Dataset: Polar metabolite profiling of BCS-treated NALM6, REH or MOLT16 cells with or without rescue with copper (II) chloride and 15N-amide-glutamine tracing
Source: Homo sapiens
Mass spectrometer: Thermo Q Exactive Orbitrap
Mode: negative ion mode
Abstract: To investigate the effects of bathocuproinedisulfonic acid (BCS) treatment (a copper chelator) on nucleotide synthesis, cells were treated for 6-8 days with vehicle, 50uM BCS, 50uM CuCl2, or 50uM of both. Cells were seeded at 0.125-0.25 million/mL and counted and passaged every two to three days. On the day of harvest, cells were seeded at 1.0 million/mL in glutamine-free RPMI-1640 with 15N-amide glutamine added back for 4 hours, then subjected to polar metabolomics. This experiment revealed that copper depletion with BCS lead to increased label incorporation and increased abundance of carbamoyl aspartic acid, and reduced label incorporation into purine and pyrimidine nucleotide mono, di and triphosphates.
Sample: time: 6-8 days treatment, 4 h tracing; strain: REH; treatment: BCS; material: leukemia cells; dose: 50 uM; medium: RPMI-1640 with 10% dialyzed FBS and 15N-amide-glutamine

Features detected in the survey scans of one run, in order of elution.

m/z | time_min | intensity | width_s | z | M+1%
321.966 | 3.35 | 2.8e5 | 23 | - | -
512.062 | 3.35 | 2.4e5 | 9 | 1 | 11
166.986 | 3.35 | 2.2e5 | 19 | - | -
96.999 | 3.35 | 2.1e5 | 6 | - | -
427.166 | 3.35 | 1.7e5 | 4 | - | -
584.909 | 3.35 | 1.7e5 | 3 | - | -
426.702 | 3.35 | 1.7e5 | 4 | - | -
286.057 | 3.37 | 2.2e5 | 13 | - | -
106.042 | 3.38 | 2.1e6 | 9 | - | -
213.983 | 3.40 | 1.7e6 | 6 | - | -
229.977 | 3.40 | 7.8e5 | 4 | - | -
198.005 | 3.40 | 3.2e5 | 4 | - | -
153.032 | 3.40 | 2.5e5 | 69 | - | -
96.978 | 3.40 | 1.8e5 | 13 | - | -
125.999 | 3.40 | 1.6e5 | 6 | - | -
153.990 | 3.43 | 3.5e5 | 9 | - | -
106.997 | 3.43 | 2.3e5 | 16 | - | -
295.964 | 3.43 | 1.9e5 | 15 | - | -
211.074 | 3.45 | 1.3e6 | 17 | - | -
168.968 | 3.45 | 6.4e5 | 35 | - | -
856.880 | 3.45 | 5.5e5 | 10 | - | -
216.934 | 3.45 | 4.8e5 | 28 | - | -
120.011 | 3.45 | 3.4e5 | 28 | - | -
184.953 | 3.45 | 3.2e5 | 9 | - | -
154.949 | 3.45 | 2.8e5 | 6 | - | -
122.004 | 3.45 | 2.7e5 | 16 | - | -
427.174 | 3.45 | 2.1e5 | 8 | - | -
522.855 | 3.45 | 2.0e5 | 10 | - | -
83.992 | 3.45 | 1.9e5 | 10 | - | -
154.995 | 3.45 | 1.9e5 | 6 | - | -
140.973 | 3.45 | 1.9e5 | 10 | - | -
154.958 | 3.45 | 1.9e5 | 7 | - | -
371.110 | 3.45 | 1.9e5 | 14 | - | -
109.989 | 3.45 | 1.8e5 | 6 | - | -
87.045 | 3.45 | 1.7e5 | 12 | - | -
80.965 | 3.48 | 1.7e6 | 103 | - | -
136.996 | 3.48 | 1.1e6 | 50 | - | -
855.886 | 3.48 | 4.3e5 | 13 | - | -
172.959 | 3.48 | 4.0e5 | 7 | - | -
183.042 | 3.48 | 2.9e5 | 20 | - | -
106.737 | 3.48 | 2.8e5 | 15 | - | -
118.043 | 3.48 | 2.5e5 | 6 | - | -
119.027 | 3.48 | 2.4e5 | 7 | - | -
122.996 | 3.48 | 2.3e5 | 9 | - | -
157.053 | 3.48 | 2.3e5 | 10 | - | -
426.708 | 3.48 | 2.2e5 | 7 | - | -
426.985 | 3.48 | 2.0e5 | 7 | - | -
179.058 | 3.48 | 1.9e5 | 6 | - | -
820.573 | 3.50 | 3.5e5 | 12 | - | -
175.064 | 3.50 | 2.2e5 | 10 | - | -
187.949 | 3.50 | 2.0e5 | 7 | - | -
553.098 | 3.50 | 1.7e5 | 3 | - | -
172.955 | 3.50 | 1.6e5 | 7 | - | -
454.970 | 3.52 | 2.0e5 | 7 | - | -
130.024 | 3.52 | 1.5e6 | 13 | - | -
73.030 | 3.52 | 1.2e6 | 13 | - | -
448.920 | 3.52 | 4.0e5 | 9 | - | -
124.014 | 3.52 | 2.1e5 | 13 | - | -
170.981 | 3.52 | 1.7e5 | 6 | - | -
141.021 | 3.55 | 5.1e5 | 29 | - | -
83.014 | 3.55 | 3.9e5 | 19 | - | -
382.984 | 3.55 | 3.9e5 | 17 | - | -
184.954 | 3.55 | 3.8e5 | 6 | - | -
152.984 | 3.55 | 2.8e5 | 16 | - | -
184.970 | 3.55 | 2.7e5 | 13 | - | -
80.981 | 3.55 | 1.6e5 | 15 | - | -
854.883 | 3.57 | 1.4e6 | 12 | - | -
212.966 | 3.57 | 1.4e6 | 20 | - | -
141.957 | 3.57 | 5.4e5 | 25 | - | -
268.047 | 3.57 | 5.4e5 | 13 | - | -
184.971 | 3.57 | 4.9e5 | 7 | - | -
383.951 | 3.57 | 4.4e5 | 22 | - | -
153.990 | 3.57 | 4.4e5 | 12 | - | -
131.025 | 3.57 | 3.2e5 | 9 | - | -
213.964 | 3.57 | 3.0e5 | 13 | - | -
341.100 | 3.57 | 2.6e5 | 6 | - | -
414.938 | 3.57 | 2.2e5 | 15 | - | -
111.988 | 3.57 | 2.2e5 | 6 | - | -
169.989 | 3.57 | 2.2e5 | 7 | - | -
182.485 | 3.57 | 2.1e5 | 7 | - | -
228.052 | 3.57 | 2.1e5 | 20 | - | -
426.698 | 3.57 | 2.0e5 | 4 | - | -
171.141 | 3.57 | 1.6e5 | 7 | - | -
430.929 | 3.59 | 7.3e5 | 13 | 1 | 20
322.981 | 3.59 | 4.6e5 | 7 | 1 | 18
427.910 | 3.59 | 1.9e5 | 12 | - | -
427.168 | 3.59 | 1.8e5 | 6 | - | -
136.006 | 3.60 | 2.1e6 | 65 | 1 | 8
153.008 | 3.60 | 1.5e6 | 54 | - | -
150.987 | 3.60 | 1.2e6 | 35 | - | -
87.009 | 3.60 | 7.5e5 | 25 | - | -
200.957 | 3.60 | 7.0e5 | 26 | - | -
398.979 | 3.60 | 5.7e5 | 16 | - | -
85.030 | 3.60 | 4.1e5 | 35 | - | -
106.997 | 3.60 | 3.7e5 | 12 | - | -
384.944 | 3.60 | 3.7e5 | 17 | - | -
199.949 | 3.60 | 2.7e5 | 15 | - | -
109.989 | 3.60 | 2.5e5 | 6 | - | -
108.005 | 3.60 | 2.0e5 | 13 | - | -
108.996 | 3.60 | 1.8e5 | 9 | - | -
